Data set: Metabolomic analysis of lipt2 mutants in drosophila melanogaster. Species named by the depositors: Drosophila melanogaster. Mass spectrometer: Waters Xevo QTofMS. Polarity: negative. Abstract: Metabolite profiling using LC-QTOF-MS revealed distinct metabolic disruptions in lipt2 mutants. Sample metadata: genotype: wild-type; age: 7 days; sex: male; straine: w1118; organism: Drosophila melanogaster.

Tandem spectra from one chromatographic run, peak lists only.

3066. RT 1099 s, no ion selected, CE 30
| m/z | rel. int. |
|---|---|
| 59.0 | 37 |
| 108.9 | 14 |
| 116.9 | 23 |
| 117.0 | 23 |
| 127.0 | 38 |
| 132.9 | 23 |
| 141.0 | 100 |
| 143.0 | 16 |
| 157.0 | 51 |
| 196.9 | 17 |
| 203.0 | 14 |
| 217.0 | 40 |
| 218.9 | 21 |
| 241.0 | 30 |

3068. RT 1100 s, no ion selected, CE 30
| m/z | rel. int. |
|---|---|
| 59.0 | 88 |
| 116.9 | 37 |
| 117.0 | 83 |
| 127.0 | 76 |
| 132.9 | 36 |
| 141.0 | 100 |
| 143.0 | 52 |
| 157.0 | 66 |
| 193.0 | 28 |
| 216.9 | 28 |
| 217.0 | 88 |
| 218.9 | 32 |
| 232.0 | 40 |
| 241.0 | 40 |

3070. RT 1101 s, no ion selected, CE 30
| m/z | rel. int. |
|---|---|
| 59.0 | 50 |
| 116.9 | 33 |
| 117.0 | 18 |
| 127.0 | 59 |
| 141.0 | 100 |
| 143.0 | 27 |
| 157.0 | 58 |
| 193.0 | 22 |
| 203.0 | 19 |
| 216.9 | 18 |
| 217.0 | 43 |
| 220.9 | 20 |
| 232.0 | 30 |
| 241.0 | 30 |

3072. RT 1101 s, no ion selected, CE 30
| m/z | rel. int. |
|---|---|
| 59.0 | 55 |
| 113.0 | 18 |
| 116.9 | 44 |
| 117.0 | 25 |
| 127.0 | 63 |
| 141.0 | 100 |
| 143.0 | 26 |
| 157.0 | 50 |
| 194.9 | 18 |
| 203.0 | 31 |
| 216.9 | 21 |
| 217.0 | 71 |
| 241.0 | 29 |
| 245.0 | 19 |

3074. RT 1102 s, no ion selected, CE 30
| m/z | rel. int. |
|---|---|
| 59.0 | 82 |
| 116.9 | 63 |
| 117.0 | 52 |
| 118.9 | 44 |
| 127.0 | 61 |
| 130.9 | 27 |
| 132.9 | 50 |
| 141.0 | 100 |
| 143.0 | 82 |
| 157.0 | 68 |
| 190.0 | 27 |
| 217.0 | 83 |
| 232.0 | 32 |
| 241.0 | 45 |

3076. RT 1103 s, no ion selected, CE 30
| m/z | rel. int. |
|---|---|
| 59.0 | 39 |
| 116.9 | 28 |
| 117.0 | 39 |
| 127.0 | 28 |
| 133.0 | 30 |
| 141.0 | 100 |
| 143.0 | 33 |
| 157.0 | 53 |
| 193.0 | 25 |
| 203.0 | 25 |
| 217.0 | 64 |
| 218.9 | 19 |
| 241.0 | 30 |
| 243.0 | 25 |

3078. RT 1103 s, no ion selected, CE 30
| m/z | rel. int. |
|---|---|
| 59.0 | 85 |
| 92.9 | 31 |
| 99.9 | 30 |
| 116.9 | 63 |
| 117.0 | 33 |
| 127.0 | 48 |
| 132.9 | 30 |
| 134.9 | 30 |
| 141.0 | 100 |
| 143.0 | 39 |
| 157.0 | 97 |
| 190.0 | 33 |
| 203.0 | 33 |
| 217.0 | 89 |

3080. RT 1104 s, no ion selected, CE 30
| m/z | rel. int. |
|---|---|
| 59.0 | 59 |
| 99.9 | 16 |
| 116.9 | 36 |
| 117.0 | 25 |
| 127.0 | 32 |
| 129.0 | 16 |
| 141.0 | 100 |
| 143.0 | 18 |
| 157.0 | 18 |
| 194.9 | 18 |
| 203.0 | 25 |
| 217.0 | 43 |
| 232.0 | 18 |
| 241.0 | 18 |

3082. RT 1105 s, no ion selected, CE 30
| m/z | rel. int. |
|---|---|
| 59.0 | 36 |
| 99.9 | 32 |
| 116.9 | 54 |
| 127.0 | 82 |
| 132.9 | 28 |
| 141.0 | 100 |
| 143.0 | 43 |
| 157.0 | 93 |
| 192.9 | 22 |
| 196.9 | 24 |
| 203.0 | 25 |
| 217.0 | 79 |
| 220.9 | 32 |
| 241.0 | 22 |

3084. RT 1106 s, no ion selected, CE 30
| m/z | rel. int. |
|---|---|
| 59.0 | 70 |
| 92.9 | 20 |
| 99.9 | 26 |
| 110.9 | 20 |
| 113.0 | 20 |
| 116.9 | 69 |
| 117.0 | 51 |
| 127.0 | 56 |
| 141.0 | 100 |
| 157.0 | 32 |
| 192.9 | 20 |
| 217.0 | 51 |
| 218.9 | 26 |
| 241.0 | 29 |

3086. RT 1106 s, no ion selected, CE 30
| m/z | rel. int. |
|---|---|
| 59.0 | 80 |
| 99.9 | 30 |
| 113.0 | 30 |
| 116.9 | 90 |
| 117.0 | 55 |
| 127.0 | 70 |
| 132.9 | 35 |
| 141.0 | 100 |
| 143.0 | 50 |
| 157.0 | 46 |
| 203.0 | 50 |
| 216.9 | 45 |
| 217.0 | 93 |
| 241.0 | 55 |

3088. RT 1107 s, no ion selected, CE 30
| m/z | rel. int. |
|---|---|
| 59.0 | 79 |
| 99.9 | 29 |
| 108.9 | 26 |
| 113.0 | 27 |
| 116.9 | 58 |
| 117.0 | 38 |
| 127.0 | 58 |
| 141.0 | 100 |
| 143.0 | 33 |
| 157.0 | 48 |
| 203.0 | 29 |
| 216.9 | 49 |
| 217.0 | 72 |
| 241.0 | 50 |

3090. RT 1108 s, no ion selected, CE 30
| m/z | rel. int. |
|---|---|
| 59.0 | 67 |
| 110.9 | 37 |
| 116.9 | 42 |
| 118.9 | 30 |
| 127.0 | 41 |
| 130.9 | 26 |
| 132.9 | 46 |
| 141.0 | 100 |
| 157.0 | 30 |
| 196.9 | 22 |
| 203.0 | 44 |
| 216.9 | 30 |
| 217.0 | 74 |
| 232.0 | 30 |

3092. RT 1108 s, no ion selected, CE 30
| m/z | rel. int. |
|---|---|
| 59.0 | 68 |
| 108.9 | 28 |
| 116.9 | 79 |
| 117.0 | 41 |
| 118.9 | 31 |
| 127.0 | 48 |
| 132.9 | 28 |
| 141.0 | 100 |
| 143.0 | 40 |
| 157.0 | 76 |
| 193.0 | 28 |
| 203.0 | 32 |
| 217.0 | 66 |
| 241.0 | 56 |

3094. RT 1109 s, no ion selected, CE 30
| m/z | rel. int. |
|---|---|
| 59.0 | 46 |
| 92.9 | 23 |
| 99.9 | 18 |
| 108.9 | 31 |
| 116.9 | 40 |
| 117.0 | 29 |
| 118.9 | 18 |
| 127.0 | 46 |
| 132.9 | 33 |
| 141.0 | 100 |
| 157.0 | 36 |
| 192.9 | 18 |
| 193.0 | 26 |
| 217.0 | 61 |

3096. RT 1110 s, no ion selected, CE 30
| m/z | rel. int. |
|---|---|
| 59.0 | 51 |
| 99.9 | 20 |
| 103.0 | 24 |
| 108.9 | 21 |
| 116.9 | 93 |
| 117.0 | 51 |
| 127.0 | 34 |
| 132.9 | 29 |
| 141.0 | 100 |
| 157.0 | 31 |
| 203.0 | 23 |
| 216.9 | 25 |
| 217.0 | 39 |
| 241.0 | 25 |

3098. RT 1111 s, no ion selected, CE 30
| m/z | rel. int. |
|---|---|
| 59.0 | 59 |
| 103.0 | 25 |
| 113.0 | 21 |
| 116.9 | 70 |
| 117.0 | 50 |
| 127.0 | 64 |
| 132.9 | 25 |
| 141.0 | 100 |
| 143.0 | 39 |
| 157.0 | 57 |
| 170.8 | 28 |
| 192.9 | 25 |
| 194.9 | 25 |
| 217.0 | 71 |

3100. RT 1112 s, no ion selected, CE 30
| m/z | rel. int. |
|---|---|
| 59.0 | 70 |
| 94.9 | 26 |
| 108.9 | 24 |
| 110.9 | 21 |
| 116.9 | 40 |
| 119.0 | 34 |
| 127.0 | 39 |
| 132.9 | 26 |
| 141.0 | 100 |
| 157.0 | 45 |
| 168.8 | 21 |
| 170.8 | 21 |
| 217.0 | 39 |
| 220.9 | 28 |

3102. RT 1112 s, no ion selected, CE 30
| m/z | rel. int. |
|---|---|
| 59.0 | 85 |
| 92.9 | 49 |
| 94.9 | 45 |
| 103.0 | 42 |
| 116.9 | 88 |
| 117.0 | 55 |
| 118.9 | 35 |
| 127.0 | 50 |
| 132.9 | 51 |
| 141.0 | 100 |
| 157.0 | 75 |
| 193.0 | 50 |
| 203.0 | 55 |
| 217.0 | 70 |

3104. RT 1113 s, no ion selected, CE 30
| m/z | rel. int. |
|---|---|
| 59.0 | 56 |
| 92.9 | 43 |
| 99.9 | 25 |
| 108.9 | 33 |
| 116.9 | 37 |
| 117.0 | 30 |
| 127.0 | 47 |
| 133.0 | 37 |
| 141.0 | 100 |
| 143.0 | 26 |
| 157.0 | 33 |
| 181.1 | 33 |
| 193.0 | 30 |
| 217.0 | 33 |

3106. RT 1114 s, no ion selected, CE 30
| m/z | rel. int. |
|---|---|
| 59.0 | 100 |
| 92.9 | 32 |
| 99.9 | 32 |
| 108.9 | 32 |
| 116.9 | 86 |
| 117.0 | 46 |
| 119.0 | 39 |
| 127.0 | 57 |
| 132.9 | 46 |
| 141.0 | 82 |
| 157.0 | 68 |
| 193.0 | 29 |
| 203.0 | 29 |
| 217.0 | 68 |

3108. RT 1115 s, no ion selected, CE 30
| m/z | rel. int. |
|---|---|
| 59.0 | 71 |
| 94.9 | 29 |
| 99.9 | 28 |
| 108.9 | 36 |
| 116.9 | 57 |
| 117.0 | 54 |
| 127.0 | 43 |
| 132.9 | 54 |
| 141.0 | 100 |
| 143.0 | 36 |
| 157.0 | 46 |
| 193.0 | 39 |
| 194.9 | 36 |
| 217.0 | 64 |

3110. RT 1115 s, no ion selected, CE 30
| m/z | rel. int. |
|---|---|
| 59.0 | 56 |
| 92.9 | 24 |
| 99.9 | 36 |
| 108.9 | 44 |
| 116.9 | 86 |
| 117.0 | 24 |
| 118.9 | 32 |
| 127.0 | 40 |
| 141.0 | 100 |
| 143.0 | 48 |
| 157.0 | 52 |
| 170.8 | 36 |
| 193.0 | 38 |
| 217.0 | 56 |

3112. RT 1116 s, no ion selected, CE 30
| m/z | rel. int. |
|---|---|
| 59.0 | 100 |
| 92.9 | 47 |
| 94.9 | 37 |
| 99.9 | 53 |
| 108.9 | 58 |
| 110.9 | 58 |
| 116.9 | 89 |
| 117.0 | 85 |
| 118.9 | 47 |
| 141.0 | 100 |
| 157.0 | 79 |
| 192.9 | 53 |
| 193.0 | 47 |
| 217.0 | 89 |

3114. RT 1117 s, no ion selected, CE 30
| m/z | rel. int. |
|---|---|
| 59.0 | 84 |
| 92.9 | 29 |
| 99.9 | 50 |
| 108.9 | 53 |
| 110.9 | 29 |
| 116.9 | 97 |
| 117.0 | 83 |
| 133.0 | 33 |
| 141.0 | 100 |
| 143.0 | 37 |
| 157.0 | 48 |
| 193.0 | 26 |
| 217.0 | 76 |
| 241.0 | 41 |

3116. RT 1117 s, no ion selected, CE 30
| m/z | rel. int. |
|---|---|
| 59.0 | 65 |
| 92.9 | 25 |
| 99.9 | 32 |
| 110.9 | 43 |
| 116.9 | 86 |
| 117.0 | 40 |
| 133.0 | 26 |
| 141.0 | 100 |
| 157.0 | 40 |
| 193.0 | 28 |
| 195.0 | 29 |
| 203.0 | 29 |
| 217.0 | 45 |
| 241.0 | 27 |

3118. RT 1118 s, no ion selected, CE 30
| m/z | rel. int. |
|---|---|
| 59.0 | 79 |
| 92.9 | 49 |
| 103.0 | 31 |
| 110.9 | 47 |
| 113.0 | 31 |
| 116.9 | 77 |
| 117.0 | 55 |
| 127.0 | 59 |
| 132.9 | 43 |
| 134.9 | 39 |
| 141.0 | 100 |
| 157.0 | 43 |
| 193.0 | 35 |
| 217.0 | 71 |

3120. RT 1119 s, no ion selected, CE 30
| m/z | rel. int. |
|---|---|
| 59.0 | 77 |
| 92.9 | 33 |
| 108.9 | 50 |
| 110.9 | 37 |
| 116.9 | 91 |
| 117.0 | 32 |
| 127.0 | 30 |
| 141.0 | 100 |
| 168.8 | 37 |
| 172.8 | 30 |
| 194.9 | 50 |
| 217.0 | 77 |
| 241.0 | 27 |
| 243.0 | 29 |

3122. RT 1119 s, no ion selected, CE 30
| m/z | rel. int. |
|---|---|
| 59.0 | 63 |
| 92.9 | 46 |
| 94.9 | 28 |
| 108.9 | 28 |
| 116.9 | 100 |
| 117.0 | 52 |
| 127.0 | 41 |
| 132.9 | 24 |
| 141.0 | 66 |
| 143.0 | 27 |
| 157.0 | 31 |
| 196.9 | 28 |
| 217.0 | 69 |
| 241.0 | 28 |

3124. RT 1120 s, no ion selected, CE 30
| m/z | rel. int. |
|---|---|
| 59.0 | 61 |
| 92.9 | 32 |
| 94.9 | 48 |
| 99.9 | 39 |
| 103.0 | 23 |
| 108.9 | 29 |
| 116.9 | 58 |
| 117.0 | 32 |
| 127.0 | 32 |
| 132.9 | 23 |
| 141.0 | 100 |
| 143.0 | 39 |
| 194.9 | 32 |
| 217.0 | 65 |
